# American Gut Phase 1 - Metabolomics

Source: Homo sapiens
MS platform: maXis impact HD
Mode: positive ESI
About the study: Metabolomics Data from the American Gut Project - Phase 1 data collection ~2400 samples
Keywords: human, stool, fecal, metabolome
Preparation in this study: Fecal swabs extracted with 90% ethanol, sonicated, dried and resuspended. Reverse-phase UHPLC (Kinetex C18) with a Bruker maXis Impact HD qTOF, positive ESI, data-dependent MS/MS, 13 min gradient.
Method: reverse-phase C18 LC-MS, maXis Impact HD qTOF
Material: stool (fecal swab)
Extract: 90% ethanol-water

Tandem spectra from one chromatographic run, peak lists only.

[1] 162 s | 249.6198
```text
97.1016  94;
107.0884  105;
126.0419  105;
139.0536  109;
145.0245  76;
145.0830  94;
161.0662  435;
163.0293  413;
181.0403  76;
182.0872  101;
183.0783  279;
189.0437  264;
190.0027  98;
196.0831  134;
205.0933  333;
207.0527  174;
207.8758  87;
225.0652  76;
227.1039  999;
233.0715  192;
243.2870  203;
248.0744  109
```

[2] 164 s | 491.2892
```text
89.0588  492;
103.0383  575;
131.0692  63;
133.0854  310;
134.0899  69;
147.0653  231;
163.0956  88;
165.0783  85;
175.0935  81;
177.1137  112;
191.0895  57;
221.1352  109;
350.1433  53;
385.2564  56;
427.2582  85;
437.2415  235;
455.2520  126;
472.7996  63;
473.2575  999;
474.2612  326;
475.2725  162;
491.2883  363
```

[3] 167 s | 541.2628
```text
172.0855  14;
248.1123  16;
250.1588  13;
257.0663  14;
260.0910  24;
261.1179  14;
266.1125  17;
269.1088  13;
282.0609  13;
328.0684  26;
331.3401  14;
335.0526  16;
335.2192  17;
348.1503  14;
351.9889  18;
448.5077  14;
456.2367  14;
487.2299  18;
488.2497  15;
522.2823  17;
539.2665  517;
541.2592  999
```

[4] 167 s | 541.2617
```text
481.2598  82;
482.2649  23;
539.2678  999;
541.2627  553
```

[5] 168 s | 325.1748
```text
80.0488  31;
126.0744  33;
126.0922  110;
133.0838  62;
136.0779  273;
145.0181  35;
160.9176  27;
163.1480  26;
164.0714  531;
165.0749  39;
176.0831  24;
182.0440  25;
182.0822  999;
183.0809  68;
226.0942  25;
245.0737  25;
256.0492  26;
259.0525  24;
261.1356  26;
301.0639  24;
323.1770  45;
325.1743  67
```

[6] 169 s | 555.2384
```text
121.0999  63;
134.0247  54;
187.1519  109;
189.0536  50;
197.1064  61;
295.6775  69;
296.1726  61;
299.0231  58;
299.0599  52;
355.0716  52;
356.1543  82;
385.1700  63;
412.9675  59;
437.2426  77;
459.2848  52;
473.0839  58;
478.2820  54;
495.2389  138;
537.7599  58;
553.1559  86;
553.2472  999;
555.2419  451
```

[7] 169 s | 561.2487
```text
120.0821  66;
132.9585  60;
193.1221  58;
198.0860  64;
202.1000  99;
210.0955  62;
253.0919  72;
272.1737  90;
293.1430  62;
344.1523  70;
366.9802  68;
421.1412  62;
453.7230  60;
461.1934  64;
475.7515  74;
484.9614  64;
486.1134  68;
493.2691  62;
502.1148  62;
517.2548  68;
546.0454  62;
561.2502  999
```

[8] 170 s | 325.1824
```text
83.0863  185;
89.0651  33;
126.0907  999;
127.0944  38;
135.0837  39;
136.0748  161;
137.0637  57;
148.1145  32;
158.1658  38;
164.0709  76;
165.0549  98;
170.0844  39;
182.0802  159;
183.0608  41;
200.0893  82;
203.0723  47;
219.1197  38;
248.0962  33;
304.0585  32;
308.1471  98;
314.1224  40;
325.1776  77
```

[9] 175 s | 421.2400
```text
113.0643  89;
159.0671  38;
166.0942  59;
178.0790  51;
235.0835  38;
239.0702  42;
262.1362  35;
264.1449  38;
288.1229  35;
331.2195  39;
343.0728  41;
343.1277  50;
350.6796  35;
361.0361  33;
362.1628  47;
363.1721  41;
365.0977  38;
392.2062  39;
403.1096  45;
419.1772  124;
419.2263  199;
421.2421  999
```

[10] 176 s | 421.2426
```text
125.0624  116;
149.0255  116;
166.0910  95;
182.8371  89;
243.1236  116;
254.0993  79;
267.1117  76;
284.0953  92;
306.1861  89;
322.1015  89;
331.2281  101;
355.0662  95;
362.0544  86;
362.2051  92;
380.9500  95;
382.0083  89;
401.1717  86;
407.2273  92;
411.1523  101;
412.1933  92;
419.2247  137;
421.2391  999
```

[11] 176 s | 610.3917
```text
87.0440  22;
89.0595  182;
133.0855  194;
177.1120  96;
221.1378  34;
591.3587  445;
592.3638  119;
593.3599  26;
608.3848  999;
610.3917  78
```

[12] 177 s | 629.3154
```text
569.3167  95;
570.3151  22;
627.2188  28;
627.3202  999;
629.3183  535
```

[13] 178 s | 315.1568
```text
81.0370  61;
89.0594  154;
90.0535  59;
94.0429  59;
107.0865  91;
111.0398  79;
133.0086  57;
133.0885  67;
181.0892  59;
183.0819  57;
189.0592  57;
210.1174  57;
211.0439  67;
215.0963  73;
233.0719  156;
249.0656  65;
251.0793  91;
255.1743  63;
273.8963  63;
293.0685  63;
298.1520  65;
315.1598  999
```

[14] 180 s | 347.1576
```text
123.0783  38;
138.9728  57;
148.0770  69;
182.0563  42;
199.0983  42;
203.1482  47;
204.0716  129;
205.0107  76;
205.0721  68;
210.1262  40;
215.1808  40;
226.0877  45;
251.0545  50;
265.0767  44;
271.1205  50;
275.0632  41;
292.0593  55;
328.2457  41;
337.6818  48;
345.1678  52;
345.1928  52;
347.1605  999
```

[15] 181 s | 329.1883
```text
89.0594  999;
90.0654  89;
107.0729  61;
133.0871  877;
135.0895  95;
144.0785  542;
166.0938  297;
175.0958  69;
177.1133  116;
178.1132  106;
183.0830  60;
184.0872  84;
188.1048  444;
193.0604  75;
212.0836  58;
221.1380  87;
228.9848  64;
232.1418  67;
253.0878  77;
283.1763  139;
313.1018  60;
327.1663  60
```

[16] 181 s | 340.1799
```text
89.0609  20;
90.0623  24;
113.0912  10;
130.0656  12;
133.0874  19;
134.0592  15;
136.0794  10;
142.0567  10;
166.0919  22;
178.1171  15;
184.0698  12;
208.0694  10;
258.0676  19;
266.1643  10;
267.1696  13;
291.0273  12;
323.2546  20;
332.0331  11;
337.7214  15;
338.1970  17;
338.6686  11;
340.1785  999
```

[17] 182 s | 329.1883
```text
89.0588  999;
109.0995  50;
122.0651  55;
123.1227  65;
133.0874  129;
144.0731  386;
145.0798  52;
149.1294  60;
165.0715  57;
166.0717  59;
166.0919  183;
188.1074  57;
209.0847  59;
211.0710  52;
221.1390  76;
267.1036  72;
283.1725  90;
293.1819  52;
295.0939  138;
306.9093  62;
307.1723  60;
323.9966  53
```

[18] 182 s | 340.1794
```text
80.0525  11;
81.0732  18;
84.9582  14;
87.0406  12;
102.0649  14;
103.0270  15;
127.0729  12;
133.0877  39;
143.9799  15;
166.0901  18;
170.1147  13;
182.0815  16;
220.1067  13;
233.0787  13;
242.1057  13;
251.0824  17;
255.0705  15;
289.1349  14;
295.1176  13;
337.6735  11;
338.1720  62;
340.1789  999
```

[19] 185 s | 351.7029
```text
80.0556  56;
87.0422  44;
89.0597  999;
90.0607  47;
105.9024  31;
107.0688  28;
122.0663  37;
133.0852  497;
144.0782  535;
166.0902  409;
171.0619  30;
175.0977  35;
177.1116  139;
178.1174  31;
188.1039  249;
189.0846  29;
210.1189  159;
232.1286  59;
283.1733  91;
307.1427  32;
333.0865  32;
350.1940  35
```

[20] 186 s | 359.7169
```text
89.0592  924;
133.0846  999;
134.0916  131;
135.1007  131;
144.0791  757;
166.0908  807;
173.0801  137;
175.0978  108;
177.1137  393;
183.0777  127;
188.1018  591;
207.0544  181;
210.1184  302;
217.1049  154;
218.1034  152;
232.1286  266;
254.1370  185;
277.0993  144;
329.1895  144;
341.1283  96;
351.1987  385;
351.7012  241
```

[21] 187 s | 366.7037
```text
83.0472  293;
89.0581  779;
133.0841  412;
134.0900  385;
166.0890  999;
172.0924  312;
191.1044  275;
195.0967  642;
203.0703  266;
210.1177  303;
217.1102  367;
221.0732  293;
232.1256  303;
239.1245  440;
254.1306  312;
273.0058  321;
319.0250  275;
331.2191  293;
335.1859  266;
364.1832  303;
365.1153  953;
365.1834  284
```

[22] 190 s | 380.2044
```text
80.0547  164;
87.0428  257;
89.0603  999;
103.0373  467;
133.0854  716;
134.0879  181;
144.0759  532;
151.0658  137;
166.0961  397;
167.0936  140;
173.0748  158;
177.1098  280;
188.1011  599;
210.1211  321;
221.1407  412;
232.1279  190;
240.1118  126;
265.1609  289;
351.1157  169;
362.2241  312;
373.2118  383;
380.2056  131
```

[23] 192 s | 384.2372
```text
80.0542  137;
87.0437  45;
89.0594  999;
90.0603  36;
102.0679  138;
107.0693  36;
111.0739  27;
124.0815  130;
131.0717  44;
133.0866  820;
134.0902  72;
146.0944  92;
155.0999  287;
164.1054  76;
168.1128  41;
177.1129  534;
178.1191  44;
183.1483  26;
199.1279  84;
221.1390  162;
243.1521  42;
265.1657  37
```

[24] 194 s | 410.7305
```text
87.0451  182;
88.0482  113;
89.0590  537;
103.0403  223;
133.0863  537;
147.0657  134;
151.0654  180;
155.1012  154;
175.0969  164;
177.1121  226;
188.1058  280;
199.1210  157;
221.1389  321;
232.1283  177;
243.1638  131;
261.1322  116;
298.1641  126;
335.1549  139;
391.7050  116;
393.2110  139;
402.2168  421;
409.1470  999
```

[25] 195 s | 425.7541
```text
89.0596  999;
124.0799  88;
133.0850  836;
144.0775  394;
166.0905  437;
177.1134  645;
188.1053  359;
199.1269  128;
210.1176  427;
221.1399  224;
232.1312  426;
243.1500  98;
254.1433  228;
265.1667  70;
298.1711  77;
395.2239  65;
406.2505  113;
406.7440  110;
414.7560  75;
417.2404  836;
417.7414  290;
418.2452  72
```

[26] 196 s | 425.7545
```text
87.0437  191;
89.0583  955;
102.0672  95;
103.0379  169;
124.0796  243;
133.0851  999;
134.0897  158;
144.0780  191;
146.0950  102;
151.0671  186;
155.0973  95;
166.0903  240;
177.1135  369;
188.1031  449;
210.1176  104;
221.1385  353;
232.1302  243;
239.1220  150;
254.1463  246;
406.2496  93;
417.2421  405;
423.1241  126
```

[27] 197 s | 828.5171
```text
88.9036  100;
89.0578  216;
103.0400  225;
133.0864  395;
134.0893  100;
143.0889  85;
162.0681  103;
177.1090  228;
201.0834  121;
216.0742  85;
254.0784  82;
267.2495  97;
323.8228  85;
392.2164  106;
411.8948  82;
477.5519  112;
572.1598  88;
771.7733  106;
787.3787  97;
811.4948  188;
812.4846  97;
828.5114  999
```

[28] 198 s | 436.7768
```text
80.0548  57;
87.0448  111;
89.0594  874;
90.0633  52;
102.0684  77;
124.0815  150;
133.0866  999;
134.0880  48;
144.0774  209;
155.0983  159;
166.0919  179;
177.1132  502;
188.1044  204;
199.1265  170;
210.1168  105;
221.1387  252;
232.1303  46;
243.1524  149;
265.1651  66;
283.1769  69;
428.2664  119;
435.2228  117
```

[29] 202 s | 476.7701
```text
89.0599  999;
90.0652  109;
102.0690  114;
103.0384  489;
124.0795  289;
133.0870  480;
144.0746  87;
155.0953  94;
166.0930  116;
177.1137  414;
178.1168  96;
188.1084  124;
191.0922  93;
199.1250  89;
210.1221  173;
221.1442  109;
232.1356  185;
265.1644  140;
309.1941  93;
325.1997  96;
459.0888  118;
468.2636  252
```

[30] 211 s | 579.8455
```text
89.0596  801;
133.0853  841;
144.0775  168;
166.0910  184;
177.1135  454;
188.1044  152;
193.0508  460;
221.1399  309;
232.1286  168;
237.0755  257;
254.1454  136;
276.1598  110;
563.2737  229;
568.8525  316;
569.3611  280;
569.8600  139;
571.3341  606;
571.8325  412;
572.3299  128;
577.3709  171;
577.8691  177;
579.8452  999
```

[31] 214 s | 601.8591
```text
89.0590  619;
133.0869  895;
144.0774  195;
166.0900  116;
177.1125  394;
188.1028  73;
210.1177  184;
221.1377  171;
232.1288  158;
254.1439  191;
265.1624  73;
276.1571  102;
582.3536  114;
590.8755  244;
591.3729  282;
591.8787  103;
593.3480  704;
593.8459  263;
594.3488  114;
599.3862  243;
599.8839  274;
601.8589  999
```

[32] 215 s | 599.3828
```text
87.0434  150;
89.0598  621;
103.0380  189;
133.0855  999;
144.0761  109;
147.0650  116;
166.0902  111;
177.1109  368;
188.1040  166;
210.1211  101;
221.1414  125;
254.1484  113;
265.1650  126;
276.1577  213;
298.1700  188;
582.3530  99;
590.8713  288;
591.3638  195;
591.8779  101;
593.3472  480;
593.8514  343;
599.3833  224
```

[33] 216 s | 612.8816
```text
89.0590  756;
124.0802  80;
131.0715  88;
133.0861  999;
144.0773  139;
166.0921  114;
177.1132  488;
188.1063  135;
199.1256  130;
221.1364  201;
232.1328  98;
243.1548  121;
254.1415  171;
265.1678  97;
276.1584  118;
283.1776  73;
344.1733  90;
468.2502  86;
593.3387  81;
604.3712  78;
611.3369  386;
612.8851  174
```

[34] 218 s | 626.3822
```text
87.0432  145;
89.0594  655;
102.0683  160;
117.0920  75;
124.0799  65;
131.0694  65;
133.0853  930;
134.0890  65;
155.0999  291;
177.1128  685;
178.1196  61;
199.1270  304;
219.1215  72;
221.1383  407;
243.1541  227;
265.1656  174;
541.0190  61;
622.0302  83;
623.0302  999;
623.8721  193;
624.0378  240;
624.3689  100
```

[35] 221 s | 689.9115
```text
87.0449  75;
89.0593  461;
133.0877  490;
144.0779  67;
155.1021  66;
166.0908  84;
177.1142  265;
178.1164  75;
188.1064  138;
199.1326  66;
221.1380  79;
243.1558  66;
254.1422  79;
265.1696  155;
678.9238  256;
679.4192  123;
681.3964  200;
681.8904  87;
682.3981  141;
687.4344  526;
687.9376  254;
689.9140  999
```

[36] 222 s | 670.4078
```text
87.0426  268;
89.0594  999;
117.0905  217;
124.0816  166;
133.0854  771;
134.0900  117;
146.1037  102;
155.0999  122;
177.1123  746;
178.1167  137;
195.1107  102;
199.1262  226;
221.1374  292;
222.1429  113;
243.1541  403;
265.1692  115;
401.1403  113;
482.2806  100;
503.3115  120;
524.3189  102;
530.2440  122;
667.8945  173
```

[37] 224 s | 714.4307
```text
89.0581  574;
102.0648  109;
124.0802  368;
133.0855  999;
134.0896  198;
175.0972  96;
177.1112  675;
190.1241  96;
199.1261  215;
219.1283  109;
221.1389  716;
243.1518  202;
265.1619  104;
276.1573  96;
287.1778  155;
309.7022  130;
353.2026  92;
703.4071  148;
703.9166  104;
711.3969  115;
711.9241  501;
712.4337  440
```

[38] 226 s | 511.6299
```text
89.0590  851;
133.0870  999;
144.0775  241;
146.0947  83;
166.0914  383;
177.1114  355;
178.1155  103;
188.1050  173;
210.1157  252;
215.1290  293;
221.1410  156;
232.1284  89;
243.1558  108;
254.1425  249;
265.1644  162;
276.1593  185;
279.8190  128;
397.2399  84;
479.2818  120;
497.3022  109;
504.2982  87;
506.2919  127
```

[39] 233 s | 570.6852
```text
80.0542  111;
89.0598  582;
102.0672  181;
111.0748  85;
113.0615  133;
117.0889  77;
124.0814  158;
133.0853  999;
146.0951  258;
155.1019  182;
166.0896  241;
168.1088  93;
175.0966  80;
177.1123  605;
188.1045  157;
199.1257  232;
210.1157  89;
221.1378  179;
236.1338  76;
243.1538  134;
254.1434  90;
481.2573  75
```

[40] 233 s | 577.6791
```text
80.0548  161;
89.0594  908;
102.0706  97;
117.0929  70;
124.0809  225;
131.0698  89;
133.0868  999;
144.0760  206;
146.0957  237;
155.0989  320;
164.1010  96;
166.0902  75;
168.1075  167;
177.1124  799;
188.1022  155;
190.1227  71;
199.1264  288;
210.1167  72;
221.1395  337;
232.1311  118;
243.1534  101;
265.1667  133
```

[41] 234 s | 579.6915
```text
87.0451  70;
89.0592  687;
103.0432  101;
111.0700  118;
113.0590  91;
124.0795  172;
131.0722  101;
133.0866  999;
146.0907  71;
155.1002  463;
168.1088  168;
177.1128  980;
188.1029  90;
195.1207  71;
199.1258  259;
221.1382  120;
265.1486  70;
265.1711  84;
283.1748  95;
556.0135  73;
577.3090  74;
577.4059  71
```

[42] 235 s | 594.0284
```text
87.0453  77;
89.0590  576;
102.0681  257;
117.0957  83;
124.0815  261;
131.0683  105;
133.0853  963;
134.0911  94;
144.0754  70;
146.0956  106;
155.0983  316;
166.0875  90;
168.1091  186;
175.0964  94;
177.1122  999;
188.1051  154;
199.1263  374;
210.1217  92;
221.1387  507;
243.1572  129;
254.1463  68;
592.3599  89
```

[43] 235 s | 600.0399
```text
80.0508  265;
87.0446  336;
89.0588  853;
124.0798  423;
133.0853  999;
144.0776  174;
155.0976  268;
166.0955  408;
168.1082  233;
177.1123  769;
178.1158  227;
188.1016  209;
199.1223  209;
210.1218  302;
219.1228  184;
221.1395  498;
232.1318  330;
243.1526  367;
254.1440  162;
265.1558  168;
276.1568  174;
342.7059  252
```

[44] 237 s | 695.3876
```text
131.0680  80;
177.1134  77;
254.1496  90;
258.1150  64;
268.1513  65;
281.1542  71;
283.1208  64;
329.1670  71;
331.1609  64;
343.1683  99;
374.4417  79;
402.2309  64;
405.7667  94;
536.2496  62;
569.0136  94;
596.2800  95;
664.9810  86;
672.3687  65;
680.3288  73;
683.2579  65;
693.3729  133;
695.3866  999
```

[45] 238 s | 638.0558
```text
80.0555  424;
87.0457  199;
89.0597  819;
117.0903  212;
124.0791  172;
131.0737  220;
133.0864  999;
135.1083  125;
151.0717  132;
155.1010  310;
157.0891  132;
161.1194  125;
164.1036  164;
166.0943  170;
177.1124  554;
199.1225  260;
221.1487  188;
243.1544  122;
265.1608  162;
301.8626  127;
305.1773  135;
635.3343  138
```

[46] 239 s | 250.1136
```text
104.1082  62;
127.8557  130;
134.0255  50;
134.0430  167;
135.0548  52;
137.0474  85;
154.0315  97;
164.1060  50;
167.0293  50;
182.0515  531;
183.0569  52;
190.0952  70;
194.0527  192;
195.0482  52;
197.0221  67;
205.0151  42;
224.8796  67;
231.1363  72;
233.1401  60;
237.1088  90;
250.1125  999
```

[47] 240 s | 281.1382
```text
102.9426  201;
110.9788  248;
121.0989  132;
123.0820  263;
127.1129  155;
129.0636  194;
133.0987  201;
133.9701  147;
139.1086  178;
144.1031  201;
165.0877  155;
172.1247  163;
191.1061  201;
221.1137  387;
227.0370  147;
239.1022  294;
240.2759  217;
245.0979  232;
259.1788  178;
264.2125  170;
279.1225  271;
281.1352  999
```

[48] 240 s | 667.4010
```text
80.0541  315;
89.0582  999;
124.0798  267;
133.0852  970;
165.0819  200;
175.1013  124;
177.1150  538;
208.0056  121;
221.1204  162;
235.1175  185;
243.1497  178;
265.1646  134;
287.1940  140;
303.0495  127;
311.1355  118;
336.8741  124;
399.1814  121;
623.0302  127;
649.3708  156;
650.7743  121;
652.3212  153;
667.3951  226
```

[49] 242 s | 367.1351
```text
101.0610  143;
115.0514  70;
123.0818  129;
123.1177  120;
126.0923  87;
158.0952  84;
167.0686  73;
187.0467  64;
209.0942  62;
209.1166  64;
245.0995  90;
266.1508  78;
293.2135  78;
299.0957  76;
299.2087  76;
307.1591  67;
333.1087  84;
347.0303  81;
348.1621  76;
348.1926  64;
349.1480  112;
367.1366  999
```

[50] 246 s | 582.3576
```text
89.0590  999;
121.0799  144;
131.0731  131;
133.0855  535;
155.0987  160;
166.0910  240;
168.1137  157;
176.8746  131;
177.1157  391;
188.1067  490;
199.1256  195;
205.0279  150;
218.0985  179;
232.1312  173;
243.1534  192;
265.1707  125;
287.1785  125;
297.1104  279;
315.0811  138;
323.8541  154;
383.2209  144;
443.1877  128
```

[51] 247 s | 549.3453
```text
102.0712  120;
133.0853  120;
144.0778  64;
177.1146  107;
199.1318  85;
225.1343  59;
226.1424  74;
285.1615  65;
299.1769  547;
300.1851  999;
301.1828  114;
302.1965  62;
345.1239  62;
369.0901  68;
409.2130  59;
424.2645  103;
425.2644  195;
426.2841  77;
547.2988  80;
547.3249  91;
547.3873  74;
549.3445  951
```

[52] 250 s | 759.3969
```text
150.0930  148;
210.1275  178;
270.1499  481;
271.1639  124;
280.1316  999;
281.1359  172;
303.1329  151;
303.1718  881;
304.1758  148;
324.1292  205;
345.1787  521;
387.2118  138;
395.2312  498;
396.2391  178;
405.2210  400;
449.2083  212;
467.2179  195;
470.2718  303;
471.2660  138;
503.6128  155;
595.3463  437;
759.4011  400
```

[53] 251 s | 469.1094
```text
110.0372  81;
176.1528  81;
179.0970  108;
180.1009  71;
214.0625  76;
214.0876  71;
219.1399  93;
238.1326  74;
273.0580  71;
294.1430  88;
306.1045  74;
309.1305  103;
328.1054  86;
342.1260  71;
391.2389  71;
395.2638  76;
416.2966  79;
435.3094  66;
451.2187  74;
467.2195  71;
467.2641  79;
469.1137  999
```

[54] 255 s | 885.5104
```text
144.0799  66;
177.1115  62;
244.1297  68;
343.1680  117;
349.1390  75;
467.2451  64;
469.2710  72;
516.3190  81;
617.3165  91;
635.3492  296;
636.3513  107;
637.3469  68;
651.9302  66;
678.9425  70;
685.2988  81;
714.7924  68;
760.4133  234;
761.4348  151;
777.9179  66;
830.7288  70;
883.4959  201;
885.5148  999
```

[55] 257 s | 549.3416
```text
99.9152  44;
171.1168  51;
177.1172  61;
190.1702  36;
241.1688  38;
271.1518  68;
272.1504  74;
284.9993  38;
292.8706  39;
299.1757  435;
300.1839  773;
301.0879  47;
301.1854  184;
424.2661  127;
425.2247  37;
425.2659  182;
426.2803  115;
529.4279  39;
546.3185  65;
547.3132  71;
547.3479  57;
549.3431  999
```

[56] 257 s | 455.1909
```text
89.0578  109;
119.0837  159;
121.1034  109;
123.1151  225;
125.0590  100;
148.1153  87;
149.1307  106;
207.0576  94;
242.2487  172;
285.0698  87;
305.1052  115;
333.1324  119;
335.1547  262;
341.2766  97;
375.2969  112;
393.1555  91;
395.1725  178;
398.1659  94;
417.0973  97;
453.1733  140;
453.2155  119;
455.1919  999
```

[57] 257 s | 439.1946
```text
81.0716  46;
91.0555  25;
119.0863  53;
123.0836  57;
133.1035  34;
135.1187  40;
161.1298  28;
201.1287  36;
229.0161  25;
255.1597  38;
319.1524  67;
320.1518  42;
377.1533  40;
379.1725  406;
380.1704  59;
414.6979  28;
415.1380  31;
421.3470  36;
422.1229  35;
437.1794  140;
437.2512  54;
439.1967  999
```

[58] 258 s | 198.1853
```text
83.0850  163;
98.9742  63;
135.0576  90;
139.1160  103;
140.9528  103;
153.9589  65;
162.1373  109;
163.1442  142;
173.9791  63;
181.1318  71;
181.1623  226;
198.1869  999
```

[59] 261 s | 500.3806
```text
89.0680  139;
115.0779  215;
117.0905  999;
118.0968  330;
131.0920  121;
175.1327  919;
176.1349  198;
189.1311  139;
210.1231  132;
233.1752  309;
234.1154  132;
243.1395  139;
291.2166  264;
342.0564  142;
350.2618  142;
413.2076  128;
483.3521  843;
484.3586  440;
497.2073  576;
498.1376  125;
498.2044  225;
500.3871  628
```

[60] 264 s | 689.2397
```text
119.0683  64;
133.0857  178;
152.0743  73;
175.0753  68;
210.1145  62;
228.0875  60;
358.1830  66;
376.0807  68;
387.0904  87;
388.8714  112;
468.2716  89;
492.2633  73;
518.2574  66;
521.2831  79;
525.3368  93;
543.6830  66;
601.9969  75;
613.8474  62;
647.2955  73;
669.2628  66;
676.4758  81;
689.2390  999
```

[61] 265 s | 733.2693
```text
79.0552  55;
89.0586  87;
105.0437  52;
126.0881  48;
133.0839  117;
256.0543  49;
273.1785  58;
274.2839  48;
383.1538  48;
385.0859  65;
386.0943  61;
461.7023  54;
490.7188  49;
509.2331  72;
516.3268  48;
654.8098  52;
723.2954  59;
729.9182  49;
730.8884  67;
731.3186  81;
731.4055  52;
733.2695  999
```

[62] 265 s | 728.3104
```text
89.0594  280;
171.1152  122;
177.1146  139;
192.0760  93;
193.0511  229;
209.1138  103;
210.1136  95;
341.0648  147;
367.2218  117;
385.0885  999;
386.0989  256;
387.6923  101;
422.2461  106;
429.1238  378;
487.1734  142;
600.2653  103;
701.4150  93;
711.2316  103;
711.2804  201;
713.3547  95;
725.4127  114;
728.3155  433
```

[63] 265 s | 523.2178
```text
117.0716  135;
137.0978  118;
145.1047  150;
185.1354  147;
201.1258  176;
202.1381  122;
205.1281  192;
210.1086  179;
281.1405  112;
362.6835  118;
386.1942  125;
406.6850  112;
410.1830  112;
462.7185  115;
463.1943  163;
464.1998  135;
467.1895  112;
520.3165  186;
521.2992  170;
521.3331  144;
521.3964  186;
523.2164  999
```
